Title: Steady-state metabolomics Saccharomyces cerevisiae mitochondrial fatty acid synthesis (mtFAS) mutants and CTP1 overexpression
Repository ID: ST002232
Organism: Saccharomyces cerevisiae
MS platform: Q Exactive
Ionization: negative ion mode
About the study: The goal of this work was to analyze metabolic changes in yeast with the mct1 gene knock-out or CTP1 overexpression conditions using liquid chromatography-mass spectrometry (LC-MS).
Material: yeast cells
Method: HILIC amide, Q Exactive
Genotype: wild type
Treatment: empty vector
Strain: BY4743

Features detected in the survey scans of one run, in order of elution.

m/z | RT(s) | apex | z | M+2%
213.053 | 159 | 1.5e6 | - | -
224.069 | 159 | 1.4e6 | - | -
174.042 | 159 | 3.0e6 | - | -
287.223 | 159 | 2.4e6 | - | -
239.069 | 159 | 2.4e6 | - | -
187.074 | 160 | 5.2e6 | - | -
279.111 | 160 | 4.8e6 | - | -
173.066 | 160 | 2.9e6 | - | -
277.095 | 160 | 2.3e6 | - | -
310.098 | 160 | 2.0e6 | - | -
271.228 | 160 | 2.0e6 | - | -
283.264 | 160 | 1.9e6 | - | -
101.000 | 160 | 2.4e6 | - | -
132.040 | 161 | 5.4e6 | - | -
214.093 | 161 | 1.9e6 | - | -
315.100 | 161 | 2.4e6 | - | -
93.021 | 161 | 2.2e6 | - | -
190.037 | 161 | 1.4e6 | - | -
117.021 | 162 | 7.0e6 | - | -
104.026 | 162 | 4.7e6 | - | -
144.021 | 162 | 3.4e6 | - | -
102.010 | 162 | 3.4e6 | - | -
122.056 | 162 | 2.9e6 | - | -
121.056 | 162 | 2.8e6 | - | -
303.111 | 162 | 1.6e6 | - | -
291.111 | 162 | 2.7e6 | - | -
226.085 | 162 | 2.1e6 | - | -
317.127 | 162 | 1.7e6 | - | -
290.116 | 162 | 1.6e6 | - | -
113.061 | 162 | 6.9e6 | - | -
427.322 | 162 | 8.5e6 | - | -
165.056 | 162 | 4.5e6 | - | -
355.092 | 162 | 2.8e6 | - | -
246.044 | 162 | 1.5e6 | - | -
179.035 | 162 | 1.5e6 | - | -
131.072 | 163 | 6.7e6 | - | -
479.161 | 163 | 5.4e6 | 1 | -
148.063 | 163 | 5.2e6 | - | -
134.060 | 163 | 5.1e6 | - | -
106.037 | 163 | 3.5e6 | - | -
315.254 | 163 | 3.4e6 | - | -
165.049 | 163 | 3.0e6 | - | -
216.053 | 163 | 1.7e6 | - | -
215.165 | 163 | 1.5e6 | - | -
226.093 | 163 | 1.5e6 | - | -
447.202 | 163 | 1.4e6 | - | -
143.037 | 164 | 7.1e6 | - | -
199.074 | 164 | 5.0e6 | - | -
146.047 | 164 | 4.4e6 | - | -
135.020 | 164 | 3.1e6 | - | -
82.030 | 164 | 3.0e6 | - | -
162.031 | 164 | 2.8e6 | - | -
101.000 | 164 | 2.5e6 | - | -
119.037 | 164 | 2.5e6 | - | -
168.032 | 164 | 2.2e6 | - | -
175.026 | 164 | 2.1e6 | - | -
106.005 | 164 | 1.9e6 | - | -
268.095 | 164 | 1.8e6 | - | -
197.047 | 164 | 1.6e6 | - | -
251.069 | 164 | 1.5e6 | - | -
99.020 | 164 | 5.6e6 | - | -
419.171 | 164 | 3.4e6 | - | -
147.032 | 164 | 9.2e6 | - | -
182.047 | 164 | 9.2e6 | - | -
170.047 | 164 | 8.3e6 | 1 | -
200.058 | 164 | 5.9e6 | - | -
141.021 | 164 | 5.7e6 | - | -
186.042 | 164 | 3.3e6 | - | -
209.058 | 164 | 3.1e6 | - | -
145.016 | 164 | 2.8e6 | - | -
135.945 | 164 | 2.7e6 | - | -
194.047 | 164 | 2.0e6 | - | -
108.034 | 164 | 1.9e6 | - | -
147.040 | 164 | 1.6e6 | - | -
120.044 | 164 | 1.6e6 | - | -
169.040 | 164 | 1.4e6 | - | -
173.047 | 164 | 9.6e6 | - | -
119.025 | 164 | 7.7e6 | - | -
82.041 | 164 | 4.2e6 | - | -
150.031 | 164 | 3.5e6 | - | -
253.084 | 164 | 2.8e6 | - | -
176.058 | 164 | 2.6e6 | - | -
138.031 | 164 | 2.4e6 | - | -
208.063 | 164 | 2.3e6 | - | -
185.058 | 164 | 1.5e6 | - | -
275.069 | 165 | 4.0e6 | - | -
345.051 | 165 | 3.6e6 | - | -
170.997 | 165 | 2.8e6 | - | -
126.002 | 165 | 2.5e6 | - | -
319.133 | 165 | 2.5e6 | - | -
291.100 | 165 | 2.1e6 | - | -
94.981 | 165 | 1.7e6 | - | -
292.132 | 165 | 1.5e6 | - | -
185.119 | 165 | 1.5e6 | - | -
211.098 | 165 | 1.4e6 | - | -
277.123 | 165 | 5.7e6 | - | -
457.333 | 165 | 4.6e6 | - | -
571.289 | 165 | 4.3e6 | 1 | -
116.051 | 165 | 3.6e6 | - | -
128.018 | 165 | 3.5e6 | - | -
235.088 | 165 | 3.1e6 | - | -
255.081 | 165 | 3.0e6 | - | -
171.103 | 165 | 3.0e6 | - | -
569.273 | 165 | 2.3e6 | - | -
169.992 | 165 | 1.9e6 | - | -
385.150 | 165 | 1.9e6 | - | -
494.253 | 165 | 1.8e6 | - | -
561.356 | 165 | 1.6e6 | - | -
73.029 | 165 | 1.5e6 | - | -
115.077 | 165 | 2.9e6 | - | -
113.025 | 165 | 2.9e6 | - | -
643.435 | 165 | 2.8e6 | 1 | -
115.040 | 165 | 2.2e6 | - | -
89.025 | 165 | 2.1e6 | - | -
263.105 | 165 | 1.6e6 | - | -
85.030 | 166 | 3.6e6 | - | -
71.014 | 166 | 3.1e6 | - | -
82.030 | 166 | 4.8e6 | - | -
103.018 | 166 | 1.5e6 | - | -
134.048 | 166 | 5.9e6 | - | -
714.508 | 166 | 2.1e6 | - | -
799.560 | 166 | 1.6e6 | - | -
296.126 | 166 | 1.5e6 | - | -
802.559 | 166 | 1.4e6 | - | -
82.041 | 167 | 5.2e6 | - | -
134.047 | 168 | 8.6e6 | - | -
771.530 | 168 | 6.8e6 | 1 | -
788.545 | 168 | 6.0e6 | 1 | -
552.331 | 168 | 5.1e6 | 1 | -
538.315 | 168 | 4.7e6 | - | -
774.529 | 168 | 4.7e6 | 1 | 18
341.144 | 168 | 3.1e6 | - | -
536.319 | 168 | 1.7e6 | - | -
85.030 | 168 | 2.7e6 | - | -
313.129 | 168 | 2.1e6 | - | -
253.121 | 168 | 2.1e6 | - | -
151.099 | 168 | 1.5e6 | - | -
297.157 | 168 | 1.5e6 | - | -
136.892 | 168 | 4.1e6 | - | -
120.061 | 169 | 1.9e6 | - | -
133.016 | 169 | 1.5e6 | - | -
82.030 | 169 | 5.6e6 | - | -
81.046 | 169 | 3.8e6 | - | -
123.068 | 169 | 1.7e6 | - | -
397.060 | 169 | 4.5e6 | - | -
170.997 | 169 | 3.4e6 | - | -
141.021 | 169 | 3.0e6 | - | -
135.971 | 169 | 2.9e6 | - | -
145.016 | 169 | 2.0e6 | - | -
124.015 | 170 | 2.2e6 | - | -
119.049 | 170 | 1.8e6 | - | -
168.032 | 170 | 1.5e6 | - | -
82.030 | 171 | 5.1e6 | - | -
81.046 | 171 | 3.2e6 | - | -
686.477 | 171 | 4.8e6 | 1 | 20
82.041 | 172 | 4.1e6 | - | -
122.025 | 173 | 3.3e6 | - | -
135.971 | 173 | 3.1e6 | - | -
552.331 | 173 | 6.7e6 | - | -
93.010 | 174 | 8.9e6 | - | -
82.041 | 174 | 5.5e6 | - | -
94.041 | 175 | 2.1e6 | - | -
106.038 | 175 | 7.3e6 | - | -
106.038 | 175 | 5.6e6 | - | -
254.116 | 176 | 1.8e6 | - | -
175.099 | 176 | 1.5e6 | - | -
106.045 | 176 | 4.5e6 | - | -
81.046 | 176 | 4.1e6 | - | -
82.041 | 177 | 6.3e6 | - | -
82.030 | 177 | 6.0e6 | - | -
164.047 | 177 | 4.3e6 | - | -
134.040 | 177 | 1.7e6 | - | -
90.013 | 177 | 1.6e6 | - | -
133.016 | 177 | 1.5e6 | - | -
176.998 | 177 | 2.3e6 | - | -
135.020 | 177 | 2.3e6 | - | -
186.042 | 177 | 2.2e6 | - | -
232.084 | 177 | 1.7e6 | - | -
119.025 | 178 | 9.0e6 | - | -
82.030 | 178 | 6.5e6 | - | -
82.041 | 178 | 5.5e6 | - | -
106.038 | 178 | 5.5e6 | - | -
131.041 | 178 | 4.3e6 | - | -
141.021 | 178 | 4.0e6 | - | -
144.044 | 178 | 3.7e6 | - | -
144.021 | 178 | 3.6e6 | - | -
191.058 | 178 | 3.4e6 | - | -
118.005 | 178 | 3.4e6 | - | -
81.046 | 178 | 3.4e6 | - | -
158.056 | 178 | 3.1e6 | - | -
160.071 | 178 | 2.5e6 | - | -
124.015 | 178 | 2.4e6 | - | -
145.016 | 178 | 2.3e6 | - | -
103.018 | 178 | 2.0e6 | - | -
154.041 | 178 | 1.9e6 | - | -
131.041 | 180 | 2.6e6 | - | -
118.005 | 180 | 2.2e6 | - | -
151.063 | 180 | 2.1e6 | - | -
125.036 | 180 | 2.4e6 | - | -
145.016 | 180 | 1.8e6 | - | -
82.030 | 180 | 6.1e6 | - | -
97.005 | 180 | 2.2e6 | - | -
82.030 | 182 | 6.7e6 | - | -
82.041 | 182 | 6.1e6 | - | -
81.046 | 182 | 3.4e6 | - | -
110.044 | 182 | 1.6e6 | - | -
107.038 | 184 | 3.8e6 | - | -
97.005 | 184 | 2.3e6 | - | -
120.061 | 184 | 1.9e6 | - | -
84.029 | 184 | 1.9e6 | - | -
81.046 | 184 | 4.0e6 | - | -
106.045 | 184 | 3.5e6 | - | -
169.000 | 184 | 1.9e6 | - | -
165.049 | 184 | 1.5e6 | - | -
134.895 | 185 | 9.5e6 | - | -
131.072 | 185 | 6.8e6 | - | -
121.030 | 185 | 6.1e6 | - | -
151.099 | 185 | 1.8e6 | - | -
200.094 | 186 | 7.4e6 | - | -
212.094 | 186 | 5.8e6 | 1 | -
228.089 | 186 | 4.2e6 | - | -
197.083 | 186 | 2.9e6 | - | -
230.105 | 186 | 2.5e6 | - | -
214.110 | 186 | 2.0e6 | - | -
269.116 | 186 | 1.8e6 | - | -
254.116 | 186 | 1.7e6 | - | -
241.121 | 186 | 1.7e6 | - | -
149.083 | 186 | 1.6e6 | - | -
279.111 | 186 | 1.5e6 | - | -
82.041 | 186 | 5.5e6 | - | -
135.068 | 186 | 3.3e6 | - | -
134.895 | 186 | 8.5e6 | - | -
136.892 | 186 | 3.0e6 | - | -
112.986 | 186 | 1.5e6 | - | -
131.041 | 187 | 2.6e6 | - | -
121.030 | 187 | 2.7e6 | - | -
133.016 | 187 | 1.5e6 | - | -
604.399 | 187 | 1.6e6 | - | -
82.041 | 188 | 5.5e6 | - | -
336.045 | 188 | 1.6e6 | - | -
97.005 | 188 | 2.0e6 | - | -
134.895 | 189 | 9.8e6 | - | -
136.892 | 189 | 3.0e6 | - | -
101.061 | 189 | 2.8e6 | - | -
116.051 | 189 | 2.6e6 | - | -
149.061 | 189 | 2.4e6 | - | -
122.036 | 190 | 9.8e6 | - | -
277.084 | 191 | 1.7e6 | - | -
535.316 | 191 | 6.8e6 | - | -
552.331 | 191 | 6.5e6 | - | -
82.041 | 191 | 5.2e6 | - | -
538.315 | 191 | 4.9e6 | - | -
275.069 | 191 | 2.5e6 | - | -
150.989 | 191 | 2.0e6 | - | -
129.034 | 192 | 2.2e6 | - | -
176.998 | 192 | 2.0e6 | - | -
170.997 | 192 | 5.7e6 | - | -
135.971 | 192 | 2.9e6 | - | -
94.981 | 192 | 2.8e6 | - | -
126.002 | 192 | 1.5e6 | - | -
133.016 | 193 | 1.5e6 | - | -
117.021 | 193 | 4.0e6 | - | -
172.052 | 193 | 3.4e6 | - | -
121.028 | 193 | 3.3e6 | - | -
144.021 | 193 | 3.0e6 | - | -
118.005 | 193 | 2.2e6 | - | -
171.031 | 193 | 1.7e6 | - | -
178.062 | 193 | 2.8e6 | - | -
102.010 | 193 | 2.1e6 | - | -
590.277 | 194 | 2.0e6 | - | -
82.030 | 194 | 6.3e6 | - | -
139.052 | 194 | 1.8e6 | - | -
82.041 | 195 | 6.5e6 | - | -
176.083 | 195 | 2.5e6 | - | -
164.083 | 195 | 2.4e6 | - | -
166.062 | 195 | 2.4e6 | - | -
180.078 | 195 | 1.7e6 | - | -
188.083 | 195 | 1.4e6 | - | -
342.088 | 195 | 8.9e6 | - | -
506.325 | 195 | 5.3e6 | 1 | -
396.007 | 195 | 5.2e6 | - | -
339.088 | 195 | 5.1e6 | 1 | -
356.103 | 195 | 4.3e6 | 1 | -
569.273 | 195 | 2.1e6 | 1 | -
332.059 | 195 | 1.8e6 | - | -
580.326 | 196 | 2.7e6 | - | -
242.105 | 196 | 2.2e6 | - | -
135.044 | 196 | 1.9e6 | - | -
93.046 | 196 | 1.5e6 | - | -
219.089 | 196 | 1.5e6 | - | -
82.041 | 196 | 5.3e6 | - | -
174.067 | 196 | 4.2e6 | - | -
117.046 | 196 | 2.5e6 | - | -
108.057 | 196 | 4.7e6 | - | -
81.046 | 196 | 4.3e6 | - | -
138.068 | 196 | 3.6e6 | - | -
193.073 | 196 | 1.7e6 | - | -
82.030 | 197 | 6.5e6 | - | -
257.078 | 198 | 2.2e6 | - | -
170.073 | 198 | 2.8e6 | - | -
217.073 | 198 | 1.7e6 | - | -
149.036 | 199 | 1.9e6 | - | -
244.084 | 199 | 1.5e6 | - | -
134.895 | 199 | 9.5e6 | - | -
82.030 | 199 | 6.3e6 | - | -
111.020 | 199 | 4.2e6 | - | -
141.021 | 199 | 3.4e6 | - | -
106.045 | 199 | 3.3e6 | - | -
152.047 | 199 | 2.5e6 | - | -
124.016 | 199 | 2.4e6 | - | -
145.016 | 199 | 2.4e6 | - | -
267.100 | 199 | 2.0e6 | - | -
213.078 | 200 | 2.9e6 | - | -
165.078 | 200 | 2.9e6 | - | -
203.094 | 200 | 2.8e6 | - | -
191.094 | 200 | 2.8e6 | - | -
240.089 | 200 | 2.3e6 | - | -
190.062 | 200 | 2.3e6 | - | -
215.094 | 200 | 2.1e6 | - | -
147.057 | 200 | 2.1e6 | - | -
119.049 | 200 | 1.9e6 | - | -
202.110 | 200 | 1.4e6 | - | -
135.057 | 200 | 3.6e6 | - | -
199.099 | 200 | 1.5e6 | - | -
146.073 | 200 | 9.9e6 | - | -
123.057 | 200 | 8.4e6 | - | -
162.068 | 200 | 7.9e6 | - | -
187.063 | 200 | 7.5e6 | - | -
160.052 | 200 | 7.3e6 | - | -
177.078 | 200 | 7.1e6 | - | -
82.030 | 200 | 7.0e6 | - | -
185.083 | 200 | 6.6e6 | - | -
95.025 | 200 | 6.5e6 | - | -
82.041 | 200 | 6.1e6 | - | -
110.036 | 200 | 5.8e6 | - | -
115.031 | 200 | 5.0e6 | - | -
108.021 | 200 | 4.6e6 | - | -
201.078 | 200 | 4.3e6 | - | -
81.046 | 200 | 3.8e6 | - | -
199.063 | 200 | 3.4e6 | - | -
132.061 | 200 | 3.2e6 | - | -
118.005 | 200 | 2.6e6 | - | -
97.041 | 200 | 2.6e6 | - | -
97.005 | 200 | 1.8e6 | - | -
110.025 | 200 | 1.6e6 | - | -
94.030 | 200 | 1.6e6 | - | -
90.013 | 200 | 1.6e6 | - | -
135.040 | 200 | 1.5e6 | - | -
120.021 | 200 | 7.3e6 | - | -
121.041 | 200 | 5.9e6 | - | -
205.073 | 200 | 4.8e6 | - | -
151.052 | 200 | 2.0e6 | - | -
103.031 | 200 | 1.6e6 | - | -
203.058 | 201 | 2.2e6 | - | -
136.892 | 202 | 3.9e6 | - | -
135.971 | 202 | 1.8e6 | - | -
82.030 | 202 | 5.9e6 | - | -
226.110 | 203 | 1.9e6 | - | -
82.041 | 203 | 6.1e6 | - | -
158.073 | 203 | 4.6e6 | - | -
81.046 | 203 | 4.3e6 | - | -
145.060 | 203 | 1.4e6 | - | -
121.028 | 204 | 3.4e6 | - | -
124.016 | 204 | 2.5e6 | - | -
103.018 | 204 | 1.7e6 | - | -
92.034 | 206 | 1.8e6 | - | -
187.099 | 206 | 1.6e6 | - | -
82.041 | 206 | 6.3e6 | - | -
133.060 | 206 | 2.8e6 | - | -
807.503 | 207 | 1.4e6 | - | -
82.041 | 208 | 6.3e6 | - | -
106.046 | 208 | 1.6e6 | - | -
136.892 | 208 | 3.8e6 | - | -
82.030 | 209 | 7.4e6 | - | -
82.041 | 209 | 6.2e6 | - | -
119.062 | 209 | 4.5e6 | - | -
81.046 | 209 | 3.5e6 | - | -
130.046 | 209 | 3.5e6 | - | -
134.047 | 209 | 2.1e6 | - | -
118.005 | 210 | 1.9e6 | - | -
131.062 | 210 | 2.0e6 | - | -
133.041 | 212 | 7.0e6 | - | -
117.021 | 212 | 3.8e6 | - | -
108.040 | 212 | 2.2e6 | - | -
130.029 | 212 | 1.6e6 | - | -
120.021 | 212 | 6.7e6 | - | -
82.041 | 212 | 5.8e6 | - | -
170.047 | 212 | 4.3e6 | - | -
121.028 | 212 | 3.6e6 | - | -
137.036 | 212 | 3.0e6 | - | -
129.046 | 212 | 2.3e6 | - | -
119.045 | 212 | 1.9e6 | - | -
124.015 | 212 | 1.9e6 | - | -
103.018 | 212 | 1.6e6 | - | -
134.040 | 212 | 1.5e6 | - | -
82.030 | 213 | 6.8e6 | - | -
141.021 | 215 | 3.4e6 | - | -
124.015 | 215 | 1.8e6 | - | -
130.029 | 215 | 1.8e6 | - | -
81.046 | 215 | 4.0e6 | - | -
